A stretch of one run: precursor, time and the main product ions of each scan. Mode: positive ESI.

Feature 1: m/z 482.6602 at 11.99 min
[283.139,13],[465.322,100],[466.298,25],[473.752,9]

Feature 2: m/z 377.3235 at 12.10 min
[143.078,13],[157.139,61],[159.117,86],[171.083,100],[185.140,13],[195.080,54],[197.122,41],[199.096,16],[211.199,14],[249.139,33],[250.151,13],[251.135,49],[253.187,57],[293.118,37]

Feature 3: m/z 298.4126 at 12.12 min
[108.084,23],[111.128,25],[121.109,36],[125.116,39],[134.075,28],[178.997,46],[185.964,27],[239.928,29],[255.196,72],[270.279,58],[278.017,24],[278.223,35],[279.229,100],[282.897,25]

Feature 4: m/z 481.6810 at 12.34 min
[283.134,6],[355.197,100],[356.194,20],[423.269,5],[465.290,18]

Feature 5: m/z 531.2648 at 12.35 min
[235.128,70],[243.095,32],[306.999,43],[313.251,23],[397.064,35],[397.269,21],[411.125,100],[495.342,54],[506.148,20],[511.117,22],[513.215,24],[515.317,43],[520.790,22],[522.785,34]

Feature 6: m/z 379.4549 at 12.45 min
[210.022,8],[233.053,8],[237.147,8],[250.085,10],[296.245,12],[319.296,15],[332.085,15],[332.311,7],[334.147,100],[350.078,13],[360.436,7],[360.968,27],[361.337,13],[362.184,15]

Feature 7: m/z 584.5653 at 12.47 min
[177.110,5],[221.036,5],[283.193,5],[285.238,8],[368.415,4],[371.212,18],[567.322,100],[568.294,18]

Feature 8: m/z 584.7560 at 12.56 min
[220.845,11],[221.130,13],[283.293,17],[311.321,11],[368.357,28],[371.161,82],[469.215,13],[469.749,18],[565.422,12],[566.511,17],[567.392,100],[568.319,38],[574.274,29],[575.749,12]

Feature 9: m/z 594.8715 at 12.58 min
[177.111,6],[221.099,9],[255.189,4],[343.199,4],[472.257,8],[472.768,4],[480.756,21],[481.260,7],[585.824,100],[586.325,38],[586.843,8]

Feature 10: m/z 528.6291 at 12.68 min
[221.143,4],[406.231,9],[406.709,6],[414.742,16],[415.243,5],[511.325,4],[519.797,100],[520.236,39],[520.780,5]

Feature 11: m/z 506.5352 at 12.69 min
[268.330,13],[384.229,11],[384.757,7],[392.707,13],[393.202,6],[489.331,7],[497.822,100],[498.258,47]

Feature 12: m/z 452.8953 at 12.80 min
[172.219,8],[310.340,11],[312.350,100],[313.329,25],[435.256,4]

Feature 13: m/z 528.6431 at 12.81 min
[327.175,10],[328.179,14],[406.200,13],[414.702,18],[415.289,11],[458.293,6],[509.140,6],[510.355,39],[511.360,20],[512.377,9],[518.805,26],[519.305,8],[519.803,100],[520.257,37]

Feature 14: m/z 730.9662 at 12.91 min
[265.117,7],[299.300,9],[309.126,5],[343.148,10],[344.239,4],[353.232,6],[503.218,15],[625.351,7],[669.328,6],[713.442,100],[714.021,5],[714.409,15]

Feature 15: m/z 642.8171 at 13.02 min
[299.297,4],[343.217,10],[415.228,21],[581.381,5],[625.331,100],[626.359,26]

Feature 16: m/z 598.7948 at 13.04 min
[299.192,7],[371.213,15],[581.364,100],[582.335,22]

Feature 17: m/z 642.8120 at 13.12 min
[265.172,6],[309.061,5],[343.116,8],[415.238,17],[416.137,5],[528.482,6],[625.365,100],[626.315,21]

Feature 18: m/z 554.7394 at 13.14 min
[327.187,13],[343.196,5],[537.357,100],[538.361,20]

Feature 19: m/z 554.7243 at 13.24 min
[221.129,5],[327.243,12],[343.221,4],[442.292,4],[537.350,100],[538.320,24]

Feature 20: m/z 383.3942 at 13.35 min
[242.983,9],[257.123,6],[336.157,11],[337.146,6],[340.189,7],[341.129,100],[342.138,30],[360.067,6],[360.365,7],[361.338,7],[361.995,6],[363.344,25],[364.369,17],[365.188,9]

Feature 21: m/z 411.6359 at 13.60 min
[172.151,31],[189.065,17],[230.206,18],[251.107,18],[269.152,46],[271.167,16],[283.208,16],[285.162,41],[287.126,17],[353.256,100],[354.217,21],[392.345,24],[393.241,67],[394.257,18]

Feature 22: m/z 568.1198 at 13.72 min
[313.297,5],[327.208,11],[357.108,9],[549.266,4],[551.353,100],[552.371,33]

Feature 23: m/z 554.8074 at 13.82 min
[270.290,51],[271.227,6],[283.271,71],[284.287,20],[298.302,100],[299.316,19],[311.294,57],[312.317,11],[371.119,5],[506.542,31],[507.576,11],[525.000,5],[537.327,24],[539.023,16]

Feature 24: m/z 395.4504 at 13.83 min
[241.159,11],[251.149,23],[253.266,8],[269.180,30],[270.202,8],[271.173,10],[279.236,8],[293.176,29],[307.201,17],[311.202,95],[312.219,14],[325.232,15],[377.275,100],[378.271,31]

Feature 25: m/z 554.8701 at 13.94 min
[270.333,17],[283.265,24],[298.312,29],[311.306,16],[327.157,10],[371.199,15],[506.528,100],[507.555,46],[508.478,8],[525.051,9],[537.347,54],[538.149,7],[539.031,17],[539.377,12]

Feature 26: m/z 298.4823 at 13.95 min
[111.111,98],[171.084,45],[187.178,27],[189.178,34],[197.022,24],[242.107,30],[252.796,86],[253.865,24],[254.804,31],[261.060,34],[275.012,45],[279.319,79],[281.135,100],[282.147,53]

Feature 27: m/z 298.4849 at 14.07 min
[156.959,13],[159.053,15],[171.116,10],[180.022,14],[201.084,12],[212.013,10],[227.272,16],[239.084,18],[250.808,45],[252.845,75],[279.172,100],[280.240,24],[280.996,33],[281.318,8]

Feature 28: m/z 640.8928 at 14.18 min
[255.200,5],[283.267,100],[284.202,17],[311.257,6],[394.654,4],[528.562,19],[623.283,5],[627.649,4],[629.861,5]

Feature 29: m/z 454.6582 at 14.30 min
[322.370,5],[324.307,100],[325.309,23],[350.390,13],[382.367,15],[396.387,53],[397.412,13],[437.305,4]

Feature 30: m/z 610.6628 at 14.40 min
[268.943,13],[284.990,14],[355.027,100],[356.017,28],[357.004,11]

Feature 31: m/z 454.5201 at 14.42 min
[197.188,5],[296.328,7],[312.309,6],[322.321,7],[324.294,100],[325.308,21],[350.422,13],[351.355,4],[382.425,9],[396.367,53],[397.374,16],[410.348,4],[436.440,6],[437.328,4]

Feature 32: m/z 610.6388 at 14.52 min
[268.960,12],[285.004,10],[355.027,100],[356.024,25],[357.029,9]

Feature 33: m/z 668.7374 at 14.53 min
[283.241,66],[284.163,8],[311.298,100],[312.320,14],[325.256,8],[369.205,6],[429.053,7],[442.178,6],[538.247,10],[593.327,18],[608.235,6],[650.434,8],[651.352,15],[654.679,6]

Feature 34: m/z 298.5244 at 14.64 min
[137.146,23],[163.084,27],[178.834,36],[211.116,30],[214.241,23],[239.002,25],[252.751,38],[255.219,100],[263.178,52],[270.053,73],[278.115,69],[279.179,29],[280.215,58],[281.023,77]

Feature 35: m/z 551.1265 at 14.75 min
[283.133,7],[298.337,64],[299.311,15],[535.356,100]

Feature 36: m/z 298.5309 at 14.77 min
[134.053,39],[150.115,30],[157.022,39],[184.085,36],[199.178,26],[211.147,47],[226.007,60],[252.740,36],[262.802,100],[263.158,23],[279.156,51],[279.294,26],[281.233,54],[296.272,61]

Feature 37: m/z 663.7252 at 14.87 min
[208.991,8],[233.070,12],[309.174,8],[351.201,8],[389.344,7],[407.019,9],[417.020,7],[465.233,8],[474.738,7],[495.193,19],[551.266,51],[552.279,27],[607.351,100],[608.325,17]

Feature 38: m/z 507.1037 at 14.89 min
[239.184,4],[268.306,100],[269.291,20],[270.306,4],[489.310,5],[491.359,61]

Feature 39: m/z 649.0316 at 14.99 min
[232.970,87],[291.170,100],[382.250,59],[405.263,56],[447.304,52],[476.268,68],[482.678,51],[495.786,55],[556.291,55],[579.277,56],[614.368,63],[621.201,50],[625.026,56],[636.839,51]

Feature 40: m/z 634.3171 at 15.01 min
[175.059,22],[232.793,17],[233.122,29],[283.297,100],[291.181,24],[408.106,14],[505.242,18],[588.343,19],[594.366,14],[602.327,14],[617.317,30],[622.159,36],[622.712,37],[623.609,30]

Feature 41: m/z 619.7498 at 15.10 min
[175.135,24],[232.946,41],[233.234,18],[322.144,13],[414.499,22],[444.700,21],[506.484,51],[507.430,19],[519.178,16],[531.611,16],[549.359,21],[607.601,100],[608.229,20],[608.819,17]

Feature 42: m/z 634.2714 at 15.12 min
[233.124,10],[255.161,22],[283.236,100],[284.263,12],[297.272,8],[308.992,7],[472.479,8],[521.247,12],[537.084,8],[599.338,18],[615.321,13],[616.453,15],[617.392,8],[622.503,9]

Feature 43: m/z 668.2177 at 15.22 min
[233.162,100],[290.890,60],[291.270,53],[328.336,59],[348.212,66],[349.028,50],[366.085,54],[406.964,53],[490.301,54],[574.387,54],[609.318,98],[610.290,63],[614.277,77],[656.178,84]

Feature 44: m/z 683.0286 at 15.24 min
[233.128,100],[290.945,72],[405.848,51],[407.191,46],[425.240,53],[429.001,43],[454.267,45],[483.236,62],[493.315,47],[614.380,60],[618.042,71],[646.421,51],[665.323,76],[674.454,44]

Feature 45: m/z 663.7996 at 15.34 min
[495.255,27],[496.268,19],[551.310,81],[552.276,34],[553.263,9],[607.305,100],[608.355,22]

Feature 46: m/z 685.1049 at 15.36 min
[241.991,51],[383.171,52],[405.740,35],[407.011,88],[429.131,62],[436.772,44],[447.077,38],[493.313,40],[515.281,95],[606.190,100],[638.683,45],[640.428,36],[665.292,38],[666.327,53]

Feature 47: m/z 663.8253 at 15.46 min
[495.281,24],[496.252,16],[497.279,4],[551.312,72],[552.267,33],[553.275,6],[607.307,100],[608.306,28]

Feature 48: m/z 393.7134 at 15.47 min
[199.057,10],[211.143,9],[227.066,9],[251.124,9],[267.148,35],[268.175,100],[269.179,43],[270.133,11],[283.168,7],[309.194,6],[311.156,7],[335.240,14],[375.290,7],[377.232,8]

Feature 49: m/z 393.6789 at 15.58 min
[195.094,6],[199.071,7],[211.136,7],[213.055,4],[249.143,4],[251.202,11],[267.171,21],[268.190,100],[269.158,43],[270.106,5],[309.206,7],[335.283,16],[375.276,8],[377.239,25]

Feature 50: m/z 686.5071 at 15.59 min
[233.052,61],[291.047,39],[385.293,58],[430.004,63],[439.333,39],[440.053,40],[460.668,49],[465.334,55],[490.334,65],[498.181,100],[510.557,46],[515.347,59],[519.212,39],[598.162,44]

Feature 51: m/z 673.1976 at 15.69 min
[233.197,100],[239.085,37],[309.165,55],[425.231,54],[468.703,53],[472.210,43],[491.238,37],[502.597,38],[505.299,56],[523.213,42],[524.612,43],[616.387,64],[654.347,49],[660.622,54]

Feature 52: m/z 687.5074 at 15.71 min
[233.083,100],[367.248,36],[429.232,57],[431.100,37],[432.524,46],[457.256,36],[500.492,78],[516.368,42],[521.281,50],[527.308,45],[575.342,43],[579.224,42],[633.273,40],[669.481,45]

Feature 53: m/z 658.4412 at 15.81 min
[233.077,96],[310.157,22],[329.307,34],[349.193,20],[408.715,27],[412.991,25],[425.069,22],[469.208,31],[483.267,21],[505.320,34],[641.319,26],[643.170,21],[646.319,100],[646.961,34]

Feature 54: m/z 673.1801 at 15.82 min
[233.205,45],[309.165,47],[433.179,32],[465.168,27],[498.341,48],[534.366,27],[544.741,32],[621.834,27],[651.298,30],[653.409,45],[654.179,100],[654.425,42],[655.301,63],[656.312,34]

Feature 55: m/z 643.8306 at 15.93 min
[233.149,100],[251.229,23],[319.928,25],[328.396,21],[407.056,38],[425.287,57],[453.352,21],[512.375,21],[541.293,26],[619.099,20],[631.117,27],[631.404,93],[631.669,24],[631.972,50]

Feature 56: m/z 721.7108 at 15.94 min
[233.125,100],[348.272,45],[353.295,42],[398.356,69],[423.835,40],[425.250,57],[438.491,40],[500.312,58],[546.359,77],[560.304,50],[614.228,44],[620.366,52],[632.246,40],[665.210,82]

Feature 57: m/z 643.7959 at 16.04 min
[233.115,73],[270.303,48],[273.043,53],[291.095,52],[300.054,46],[335.348,46],[465.139,43],[541.244,47],[556.275,45],[631.115,64],[631.358,47],[631.575,100],[631.914,43],[632.169,60]

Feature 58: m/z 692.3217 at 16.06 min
[233.112,100],[349.127,35],[388.993,66],[393.209,33],[407.243,29],[425.246,52],[490.869,28],[503.148,34],[523.298,24],[534.850,29],[582.524,29],[604.492,24],[617.867,40],[674.502,28]

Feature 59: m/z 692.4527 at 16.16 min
[231.048,48],[233.131,100],[323.346,100],[328.715,55],[407.167,88],[455.192,50],[465.259,64],[467.740,44],[526.274,59],[533.294,54],[588.346,59],[621.395,49],[670.586,50],[679.880,59]

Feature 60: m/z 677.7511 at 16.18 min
[232.857,50],[233.149,100],[291.204,94],[349.127,44],[353.233,65],[407.156,58],[423.728,76],[465.309,51],[469.234,45],[483.276,46],[619.553,41],[621.336,45],[660.410,94],[665.419,78]

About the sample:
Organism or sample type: Fungi
Acquired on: amaZon X
Study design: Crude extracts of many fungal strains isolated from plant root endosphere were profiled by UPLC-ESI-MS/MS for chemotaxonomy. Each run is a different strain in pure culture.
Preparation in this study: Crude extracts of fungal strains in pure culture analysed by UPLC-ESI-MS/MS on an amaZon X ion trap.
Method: UPLC-ESI-MS/MS, amaZon X
Setting: root endosphere isolate
Material: crude extract of pure fungal culture
Title: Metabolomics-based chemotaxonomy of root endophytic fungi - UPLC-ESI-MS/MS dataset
